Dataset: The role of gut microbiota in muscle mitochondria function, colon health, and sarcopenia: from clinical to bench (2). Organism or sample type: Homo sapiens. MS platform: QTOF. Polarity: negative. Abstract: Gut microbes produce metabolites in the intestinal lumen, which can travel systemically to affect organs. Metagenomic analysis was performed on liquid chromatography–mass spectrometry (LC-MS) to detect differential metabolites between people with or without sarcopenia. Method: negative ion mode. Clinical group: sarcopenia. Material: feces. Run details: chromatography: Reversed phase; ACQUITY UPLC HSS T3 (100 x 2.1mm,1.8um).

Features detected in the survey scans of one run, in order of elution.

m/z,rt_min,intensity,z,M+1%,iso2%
116.018,1.37,3.3e2,-,-,-
85.030,1.37,2.7e2,-,-,-
205.071,1.38,5.5e2,-,-,-
181.037,1.38,3.9e2,-,-,-
214.071,1.38,3.2e2,-,-,-
210.901,1.38,2.7e2,-,-,-
593.171,1.38,2.6e2,-,-,-
361.113,1.39,5.5e2,-,-,-
87.010,1.39,3.4e2,-,-,-
113.025,1.40,3.0e2,-,-,-
124.040,1.40,2.4e2,-,-,-
239.066,1.41,4.2e2,-,-,-
215.140,1.42,5.5e2,-,-,-
164.836,1.42,1.3e3,-,-,-
158.082,1.42,3.5e2,-,-,-
144.067,1.43,8.0e2,-,-,-
115.041,1.43,4.1e2,-,-,-
145.862,1.43,3.9e2,-,-,-
287.055,1.44,6.1e2,-,-,-
114.056,1.44,3.2e2,-,-,-
137.025,1.44,3.1e2,-,-,-
135.031,1.45,1.1e3,-,-,-
201.124,1.45,5.1e2,-,-,-
158.847,1.45,3.4e2,-,-,-
265.093,1.45,3.2e2,-,-,-
243.897,1.46,4.3e2,-,-,-
180.831,1.46,3.3e2,-,-,-
203.887,1.46,3.0e2,-,-,-
222.830,1.47,6.4e2,-,-,-
257.067,1.47,4.2e2,-,-,-
288.080,1.47,4.1e2,-,-,-
371.075,1.47,3.9e2,-,-,-
129.056,1.47,3.6e2,-,-,-
395.118,1.47,4.9e2,-,-,-
223.844,1.47,4.2e2,-,-,-
184.884,1.47,2.8e2,-,-,-
468.149,1.48,5.4e2,-,-,-
275.076,1.48,4.9e2,-,-,-
335.097,1.48,3.0e2,-,-,-
153.042,1.49,8.6e2,-,-,-
197.046,1.49,7.8e2,-,-,-
192.958,1.49,3.6e2,-,-,-
495.169,1.50,1.0e3,-,-,-
243.051,1.50,6.3e2,-,-,-
530.137,1.51,3.3e2,-,-,-
210.901,1.51,3.2e2,-,-,-
393.893,1.52,3.2e2,-,-,-
275.907,1.52,5.8e2,-,-,-
197.903,1.52,3.2e2,-,-,-
239.931,1.53,8.8e2,-,-,-
200.863,1.53,7.4e2,-,-,-
339.983,1.53,5.3e2,-,-,-
175.062,1.53,4.8e2,-,-,-
241.070,1.53,4.4e2,-,-,-
307.916,1.53,4.2e2,-,-,-
279.015,1.53,4.1e2,-,-,-
273.935,1.53,3.0e2,-,-,-
271.939,1.54,7.2e2,-,-,-
331.960,1.54,5.1e2,-,-,-
295.983,1.54,4.1e2,-,-,-
182.897,1.54,3.9e2,-,-,-
309.912,1.54,3.6e2,-,-,-
244.044,1.54,3.6e2,-,-,-
219.881,1.54,3.2e2,-,-,-
363.942,1.54,3.2e2,-,-,-
268.076,1.54,3.0e2,-,-,-
247.954,1.55,1.4e3,-,-,-
283.930,1.55,1.4e3,-,-,-
253.861,1.55,1.1e3,-,-,-
251.863,1.55,9.1e2,-,-,-
263.975,1.55,5.5e2,-,-,-
113.061,1.55,5.3e2,-,-,-
277.905,1.55,4.5e2,-,-,-
116.928,1.55,3.5e2,-,-,-
138.056,1.55,3.4e2,-,-,-
255.858,1.55,3.4e2,-,-,-
301.973,1.55,2.9e2,-,-,-
319.907,1.56,7.9e2,-,-,-
285.928,1.56,7.8e2,-,-,-
321.904,1.56,7.7e2,-,-,-
249.952,1.56,5.5e2,-,-,-
230.043,1.56,4.9e2,-,-,-
115.077,1.56,4.5e2,-,-,-
303.050,1.56,4.4e2,-,-,-
241.928,1.56,4.4e2,-,-,-
83.050,1.56,3.3e2,-,-,-
202.860,1.57,4.7e2,-,-,-
323.901,1.57,3.5e2,-,-,-
291.054,1.58,7.2e2,-,-,-
182.046,1.58,6.9e2,-,-,-
257.075,1.60,4.0e2,-,-,-
192.958,1.61,4.0e2,-,-,-
156.066,1.61,4.0e2,-,-,-
141.017,1.61,3.6e2,-,-,-
253.081,1.62,4.4e2,-,-,-
233.097,1.62,5.8e2,-,-,-
179.841,1.62,5.0e2,-,-,-
203.055,1.62,3.1e2,-,-,-
227.903,1.62,3.1e2,-,-,-
201.889,1.63,5.7e2,-,-,-
201.802,1.63,5.3e2,-,-,-
177.845,1.63,4.9e2,-,-,-
335.065,1.63,4.1e2,-,-,-
467.138,1.63,2.8e2,-,-,-
193.817,1.63,2.4e2,-,-,-
269.914,1.64,5.6e2,-,-,-
259.082,1.64,2.9e2,-,-,-
225.929,1.65,6.8e2,-,-,-
245.895,1.65,3.5e2,-,-,-
194.928,1.66,1.0e3,-,-,-
178.834,1.66,9.5e2,-,-,-
283.068,1.66,8.0e2,-,-,-
254.067,1.66,5.7e2,-,-,-
211.082,1.66,5.2e2,-,-,-
223.844,1.66,4.4e2,-,-,-
124.891,1.66,4.3e2,-,-,-
184.884,1.66,3.0e2,-,-,-
384.934,1.67,3.2e2,-,-,-
222.952,1.68,5.4e2,-,-,-
258.145,1.68,4.3e2,-,-,-
130.943,1.68,4.1e2,-,-,-
203.886,1.68,3.3e2,-,-,-
244.129,1.68,2.8e2,-,-,-
175.062,1.68,2.8e2,-,-,-
1036.990,1.69,2.7e2,-,-,-
387.140,1.70,1.2e3,1,23,-
209.949,1.70,4.8e2,-,-,-
215.104,1.70,4.7e2,-,-,-
189.957,1.71,1.3e3,-,-,-
264.051,1.71,1.2e3,-,-,-
165.913,1.71,6.1e2,-,-,-
201.124,1.71,5.8e2,-,-,-
291.988,1.71,5.4e2,-,-,-
220.061,1.71,3.0e2,-,-,-
87.045,1.72,1.4e3,-,-,-
176.837,1.72,1.0e3,-,-,-
485.106,1.72,3.4e2,-,-,-
137.025,1.72,3.3e2,-,-,-
158.847,1.72,2.6e2,-,-,-
195.053,1.73,8.1e2,-,-,-
224.827,1.73,6.0e2,-,-,-
239.104,1.73,5.9e2,-,-,-
210.900,1.73,3.1e2,-,-,-
237.099,1.74,8.5e2,-,-,-
80.965,1.74,3.9e2,-,-,-
231.135,1.74,3.8e2,-,-,-
201.033,1.74,3.4e2,-,-,-
117.056,1.75,1.0e3,-,-,-
197.068,1.75,7.8e2,-,-,-
232.975,1.75,3.2e2,-,-,-
249.978,1.76,1.3e3,-,-,-
305.087,1.76,1.3e3,-,-,-
199.061,1.76,4.9e2,-,-,-
161.082,1.76,4.1e2,-,-,-
125.025,1.76,3.5e2,-,-,-
103.920,1.76,9.8e2,-,-,-
141.017,1.76,3.1e2,-,-,-
189.040,1.77,5.0e2,-,-,-
243.897,1.77,4.6e2,-,-,-
256.082,1.77,3.3e2,-,-,-
432.103,1.77,3.2e2,-,-,-
198.077,1.78,4.3e2,-,-,-
173.045,1.78,4.2e2,-,-,-
477.123,1.79,3.3e2,-,-,-
674.175,1.79,2.7e2,-,-,-
530.128,1.80,7.3e2,-,-,-
284.021,1.80,5.8e2,-,-,-
323.038,1.80,4.4e2,-,-,-
579.145,1.80,3.8e2,-,-,-
249.049,1.80,3.6e2,-,-,-
168.066,1.80,3.2e2,-,-,-
190.038,1.80,3.2e2,-,-,-
257.114,1.81,5.0e2,-,-,-
171.030,1.81,4.3e2,-,-,-
123.902,1.81,3.7e2,-,-,-
187.060,1.81,3.2e2,-,-,-
325.035,1.81,3.1e2,-,-,-
243.893,1.81,3.1e2,-,-,-
103.055,1.81,4.8e2,-,-,-
258.145,1.81,3.5e2,-,-,-
324.913,1.81,3.2e2,-,-,-
202.072,1.82,7.2e2,-,-,-
303.071,1.83,4.9e2,-,-,-
277.092,1.83,4.3e2,-,-,-
393.893,1.83,3.4e2,-,-,-
447.113,1.84,8.1e2,-,-,-
97.030,1.85,6.4e2,-,-,-
165.042,1.85,6.1e2,-,-,-
187.108,1.85,4.4e2,-,-,-
157.863,1.85,3.6e2,-,-,-
593.171,1.86,9.3e2,-,-,-
279.056,1.86,9.8e2,-,-,-
211.083,1.86,4.1e2,-,-,-
283.093,1.86,3.8e2,-,-,-
304.078,1.87,1.3e3,-,-,-
401.924,1.87,1.2e3,-,-,-
301.104,1.87,1.0e3,-,-,-
367.944,1.87,8.0e2,-,-,-
170.884,1.87,4.8e2,-,-,-
225.088,1.87,4.2e2,-,-,-
479.139,1.87,3.7e2,-,-,-
431.117,1.87,3.2e2,-,-,-
180.830,1.87,2.8e2,-,-,-
362.116,1.88,3.6e2,-,-,-
259.129,1.89,8.3e2,-,-,-
201.124,1.90,3.7e2,-,-,-
271.082,1.90,3.6e2,-,-,-
158.847,1.90,2.9e2,-,-,-
267.073,1.91,6.1e2,-,-,-
196.062,1.91,5.4e2,-,-,-
203.887,1.91,2.7e2,-,-,-
245.012,1.92,9.1e2,-,-,-
94.030,1.92,5.8e2,-,-,-
173.045,1.92,5.1e2,-,-,-
222.952,1.92,4.2e2,-,-,-
97.960,1.92,3.0e2,-,-,-
105.002,1.94,6.8e2,-,-,-
283.039,1.94,5.8e2,-,-,-
211.047,1.94,4.0e2,-,-,-
402.104,1.95,2.8e2,-,-,-
336.880,1.95,2.6e2,-,-,-
223.841,1.96,5.3e2,-,-,-
358.976,1.96,5.0e2,-,-,-
301.056,1.96,4.1e2,-,-,-
393.893,1.96,2.8e2,-,-,-
115.040,1.97,1.0e3,-,-,-
563.152,1.97,4.7e2,-,-,-
131.071,1.97,3.1e2,-,-,-
428.213,1.98,3.1e2,-,-,-
277.092,1.99,7.4e2,-,-,-
228.087,1.99,4.9e2,-,-,-
269.066,1.99,3.3e2,-,-,-
188.035,2.00,1.1e3,-,-,-
168.887,2.00,1.0e3,-,-,-
595.185,2.00,3.7e2,-,-,-
514.892,2.00,3.1e2,-,-,-
521.150,2.00,3.1e2,-,-,-
315.166,2.00,2.8e2,-,-,-
259.082,2.01,1.2e3,-,-,-
530.129,2.01,7.2e2,-,-,-
90.986,2.01,3.9e2,-,-,-
161.082,2.01,3.7e2,-,-,-
113.025,2.01,5.4e2,-,-,-
232.028,2.01,4.9e2,-,-,-
431.118,2.01,4.6e2,-,-,-
229.155,2.02,6.4e2,-,-,-
318.923,2.02,5.0e2,-,-,-
570.133,2.02,4.9e2,-,-,-
198.040,2.02,4.4e2,-,-,-
257.896,2.02,4.1e2,-,-,-
320.921,2.02,3.9e2,-,-,-
277.072,2.02,3.5e2,-,-,-
116.929,2.02,3.1e2,-,-,-
222.077,2.03,3.7e2,-,-,-
296.078,2.03,2.9e2,-,-,-
755.222,2.03,2.5e2,-,-,-
259.129,2.04,9.0e2,-,-,-
363.129,2.04,7.3e2,-,-,-
255.899,2.04,5.6e2,-,-,-
449.128,2.05,1.1e3,1,27,-
239.104,2.05,9.9e2,-,-,-
88.041,2.05,6.9e2,-,-,-
382.938,2.05,4.9e2,-,-,-
308.988,2.05,4.6e2,-,-,-
328.150,2.05,4.3e2,-,-,-
479.187,2.05,3.3e2,-,-,-
271.090,2.05,2.9e2,-,-,-
380.941,2.06,1.4e3,-,-,-
195.053,2.06,1.3e3,-,-,-
281.099,2.06,1.3e3,-,-,-
344.965,2.06,8.0e2,-,-,-
271.014,2.06,6.3e2,-,-,-
289.092,2.06,4.0e2,-,-,-
512.124,2.06,4.6e2,-,-,-
303.079,2.06,4.1e2,-,-,-
485.105,2.06,4.1e2,-,-,-
226.108,2.07,1.3e3,-,-,-
297.061,2.07,3.0e2,-,-,-
180.831,2.07,2.8e2,-,-,-
145.862,2.10,4.7e2,-,-,-
228.124,2.11,7.2e2,-,-,-
981.015,2.11,3.8e2,-,-,-
122.894,2.11,1.1e3,-,-,-
377.131,2.11,5.5e2,-,-,-
229.071,2.11,4.8e2,-,-,-
189.858,2.11,4.1e2,-,-,-
521.149,2.11,3.1e2,-,-,-
141.017,2.11,2.6e2,-,-,-
595.184,2.12,3.1e2,-,-,-
241.071,2.13,7.7e2,-,-,-
251.096,2.13,3.6e2,-,-,-
347.098,2.14,1.3e3,-,-,-
323.053,2.14,9.8e2,-,-,-
447.918,2.14,4.7e2,-,-,-
449.915,2.14,3.6e2,-,-,-
269.067,2.14,3.4e2,-,-,-
317.087,2.14,2.6e2,-,-,-
554.139,2.15,1.3e3,-,-,-
350.073,2.15,5.3e2,-,-,-
411.942,2.15,5.2e2,-,-,-
287.077,2.15,5.0e2,-,-,-
243.896,2.15,4.5e2,-,-,-
413.939,2.15,3.6e2,-,-,-
80.966,2.15,3.2e2,-,-,-
117.056,2.16,9.0e2,-,-,-
313.092,2.16,8.6e2,-,-,-
223.844,2.16,3.4e2,-,-,-
59.015,2.16,4.1e2,-,-,-
192.958,2.16,4.0e2,-,-,-
241.920,2.16,3.1e2,-,-,-
496.129,2.18,6.8e2,-,-,-
493.155,2.18,4.8e2,-,-,-
201.835,2.18,3.8e2,-,-,-
491.139,2.18,3.4e2,-,-,-
565.174,2.18,3.0e2,-,-,-
314.124,2.18,2.7e2,-,-,-
277.093,2.19,8.1e2,-,-,-
236.057,2.19,7.5e2,-,-,-
469.110,2.19,6.2e2,-,-,-
433.133,2.19,4.9e2,-,-,-
115.041,2.20,5.0e2,-,-,-
297.061,2.20,4.5e2,-,-,-
375.092,2.20,4.0e2,-,-,-
629.147,2.20,3.0e2,-,-,-
201.889,2.20,2.7e2,-,-,-
194.131,2.22,3.6e2,-,-,-
186.023,2.23,8.2e2,-,-,-
210.901,2.23,2.6e2,-,-,-
187.061,2.24,7.4e2,-,-,-
157.014,2.24,7.3e2,-,-,-
397.090,2.24,6.3e2,-,-,-
421.134,2.24,4.5e2,-,-,-
424.108,2.25,9.1e2,-,-,-
189.041,2.25,9.0e2,-,-,-
233.102,2.25,6.5e2,-,-,-
361.113,2.25,5.0e2,-,-,-
295.045,2.25,4.6e2,-,-,-
223.061,2.25,3.7e2,-,-,-
113.025,2.25,3.3e2,-,-,-
656.166,2.25,3.0e2,-,-,-
333.118,2.25,9.0e2,-,-,-
225.077,2.25,8.4e2,-,-,-
297.108,2.25,3.8e2,-,-,-
450.128,2.25,2.5e2,-,-,-
228.124,2.26,8.6e2,-,-,-
368.882,2.26,6.1e2,-,-,-
227.140,2.26,3.0e2,-,-,-
130.943,2.26,2.9e2,-,-,-
269.913,2.26,2.8e2,-,-,-
117.035,2.27,1.2e3,-,-,-
132.046,2.27,8.5e2,-,-,-
251.030,2.27,8.5e2,-,-,-
366.870,2.27,7.2e2,-,-,-
364.871,2.27,6.6e2,-,-,-
176.035,2.27,6.5e2,-,-,-
222.041,2.27,6.5e2,-,-,-
135.046,2.27,6.3e2,-,-,-
285.036,2.27,6.0e2,-,-,-
413.098,2.27,5.1e2,-,-,-
291.023,2.27,3.9e2,-,-,-
131.037,2.27,3.7e2,-,-,-
102.028,2.28,9.8e2,-,-,-
259.082,2.29,6.1e2,-,-,-
314.088,2.29,4.8e2,-,-,-
241.108,2.30,1.0e3,-,-,-
210.077,2.30,6.5e2,-,-,-
94.030,2.30,4.8e2,-,-,-
124.041,2.30,1.2e3,-,-,-
99.009,2.30,9.4e2,-,-,-
323.053,2.30,6.9e2,-,-,-
59.015,2.30,3.5e2,-,-,-
325.051,2.30,3.4e2,-,-,-
287.077,2.31,1.2e3,-,-,-
347.098,2.31,6.8e2,-,-,-
411.942,2.31,3.8e2,-,-,-
110.036,2.32,1.2e3,-,-,-
293.020,2.32,9.6e2,-,-,-
421.132,2.32,8.6e2,-,-,-
371.888,2.32,8.4e2,-,-,-
194.044,2.32,8.3e2,-,-,-
136.039,2.32,7.7e2,-,-,-
315.001,2.32,7.6e2,-,-,-
280.029,2.32,6.9e2,-,-,-
258.047,2.32,5.8e2,-,-,-
233.103,2.32,4.2e2,-,-,-
361.113,2.32,4.2e2,-,-,-
133.015,2.32,3.4e2,-,-,-
350.072,2.32,2.8e2,-,-,-
138.031,2.33,9.6e2,-,-,-
389.096,2.33,8.0e2,-,-,-
373.885,2.33,7.3e2,-,-,-
124.051,2.33,7.1e2,-,-,-
309.044,2.33,6.2e2,-,-,-
168.041,2.33,4.4e2,-,-,-
175.061,2.34,4.4e2,-,-,-
97.960,2.34,3.3e2,-,-,-
216.124,2.35,1.3e3,-,-,-
123.009,2.35,4.0e2,-,-,-
323.076,2.35,3.9e2,-,-,-
109.030,2.36,1.1e3,-,-,-
